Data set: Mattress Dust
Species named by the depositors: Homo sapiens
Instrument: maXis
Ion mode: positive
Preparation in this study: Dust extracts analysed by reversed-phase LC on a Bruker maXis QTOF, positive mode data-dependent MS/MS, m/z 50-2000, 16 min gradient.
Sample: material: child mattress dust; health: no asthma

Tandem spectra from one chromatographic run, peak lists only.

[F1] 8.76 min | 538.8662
102.0648	22
133.0853	100
144.0760	41
166.0881	27
175.0958	19
177.1095	58
188.1001	23
221.1362	23
289.1616	28
333.1873	45
340.3174	19
377.2104	36
457.3152	19
525.3039	24

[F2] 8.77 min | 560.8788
117.0952	32
133.0853	100
144.0750	62
146.0958	24
166.0913	30
177.1096	77
261.2198	26
265.1678	24
289.1644	32
305.2475	48
333.1885	68
377.2129	29
419.2195	25

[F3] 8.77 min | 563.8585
133.0852	9
166.0876	8
177.1133	9
333.1840	6
519.8484	8
561.3939	25
563.8602	100

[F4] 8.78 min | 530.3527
133.0838	100
144.0779	32
166.0892	28
177.1104	29
333.1871	37
375.1870	28
377.2094	84
419.2149	36
443.2891	37

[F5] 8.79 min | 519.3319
133.0858	5
144.0756	5
166.0884	3
177.1109	3
188.1071	2
289.1590	3
333.1873	4
375.1997	2
377.2112	4
419.2251	2
516.3239	3
516.8287	2
517.3711	3
519.3313	100

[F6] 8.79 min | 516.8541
133.0852	100
144.0774	71
166.0897	22
177.1117	64
210.1122	16
221.1366	30
261.2196	17
289.1580	34
333.1862	62
334.1863	16
375.1969	18
377.2124	60
378.2192	16
421.2299	18

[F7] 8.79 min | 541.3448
133.0862	6
144.0749	13
177.1107	9
188.1050	3
215.1260	3
289.1656	3
333.1910	6
377.2086	6
419.2324	3
538.3349	3
538.8411	4
541.3443	100

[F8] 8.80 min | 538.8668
133.0845	98
166.0880	82
177.1118	97
183.2135	41
188.1013	68
221.1389	42
283.2640	60
289.1634	67
333.1865	67
377.2148	100
378.2198	39
525.2886	44

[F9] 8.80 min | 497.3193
133.0848	6
144.0757	5
166.0905	3
177.1113	5
188.1026	3
221.1366	2
289.1691	2
333.1870	4
437.2359	1
481.2596	2
494.3050	4
494.8110	2
495.3057	2
497.3176	100

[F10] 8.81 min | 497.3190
133.0877	11
144.0749	3
166.0884	4
177.1115	6
188.0990	2
289.1618	2
333.1868	5
375.1981	2
377.2125	2
378.2126	2
413.2930	3
419.2251	3
494.3086	3
497.3187	100

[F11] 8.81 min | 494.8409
133.0867	100
144.0777	78
166.0895	56
177.1114	66
289.1610	35
331.1688	28
333.1859	53
334.1889	24
377.2156	48
399.2711	24
419.2293	26
421.2373	24
427.2079	29
481.2645	27

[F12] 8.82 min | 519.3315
133.0846	4
144.0763	6
162.9889	6
166.0895	3
177.1109	4
287.1453	3
289.1607	4
333.1857	8
357.2000	3
359.2120	4
377.2119	4
413.2849	3
517.3678	3
519.3312	100

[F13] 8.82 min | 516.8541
133.0853	100
144.0750	86
165.0876	40
166.0909	72
177.1107	99
178.1155	27
221.1383	38
261.2255	48
289.1618	55
333.1869	47
359.2085	26
419.2318	35
481.2664	27

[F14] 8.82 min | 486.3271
133.0841	100
166.0906	23
177.1107	86
221.1351	29
289.1591	32
333.1868	67
334.1873	40
375.1948	24
377.2154	64
413.2794	35
419.2248	38
421.2344	32
481.2692	53

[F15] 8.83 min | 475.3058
133.0872	7
144.0759	6
166.0912	5
177.1125	6
188.0987	2
289.1615	4
333.1857	5
337.1630	2
377.2122	5
463.2510	2
472.2944	3
472.7963	3
473.3447	6
475.3052	100

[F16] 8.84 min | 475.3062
133.0850	6
144.0768	4
166.0902	3
177.1127	4
199.0944	2
289.1623	3
333.1885	4
375.1986	3
391.1954	2
399.2669	2
472.8029	4
473.2933	2
473.3458	3
475.3051	100

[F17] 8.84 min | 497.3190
133.0869	9
144.0767	4
166.0878	3
177.1107	7
188.1023	3
289.1599	3
333.1868	7
375.1970	3
377.2133	4
427.2043	4
481.2607	3
494.2981	5
494.8133	7
497.3179	100

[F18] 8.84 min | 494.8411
124.0791	26
133.0855	100
144.0767	49
166.0890	42
177.1129	91
188.1042	26
221.1331	31
289.1580	30
331.1710	26
333.1833	72
375.2053	74
377.2163	50
427.2120	57
481.2546	33

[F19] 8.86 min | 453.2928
133.0856	7
144.0764	3
163.0257	3
177.1107	3
221.1385	2
251.0851	3
289.1617	6
333.1897	3
377.2165	5
419.2302	4
437.2361	3
450.2813	3
450.7848	7
453.2926	100

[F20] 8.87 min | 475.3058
133.0867	7
144.0770	7
166.0911	3
177.1100	9
215.0896	3
289.1666	6
333.1875	4
337.1632	4
377.2103	6
378.2174	3
472.2944	6
472.8047	4
473.3456	3
475.3051	100

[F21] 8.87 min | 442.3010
133.0869	38
177.1118	87
309.2835	57
333.1832	100
334.1819	40
377.2212	49
413.2865	43

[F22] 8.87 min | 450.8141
133.0865	100
144.0759	58
166.0868	42
177.1105	48
217.0998	29
221.1362	43
233.0667	30
240.1071	23
289.1542	24
333.1900	32
375.2014	29
377.2124	37
419.2259	27
437.2413	23

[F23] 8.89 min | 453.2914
133.0860	8
289.1580	5
331.1721	7
333.1861	4
437.2386	3
450.2838	5
450.7880	6
453.2912	100

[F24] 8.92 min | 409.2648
233.0642	38
277.0938	100
406.2406	39
406.7589	49
407.2556	74
409.2639	56

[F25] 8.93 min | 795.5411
795.5417	100

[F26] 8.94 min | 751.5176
751.5174	100

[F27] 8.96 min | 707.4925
707.4923	100

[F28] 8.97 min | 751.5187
751.3928	1
751.5186	100

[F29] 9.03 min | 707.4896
619.4310	1
707.4901	100

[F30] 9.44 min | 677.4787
283.2599	3
677.4792	100
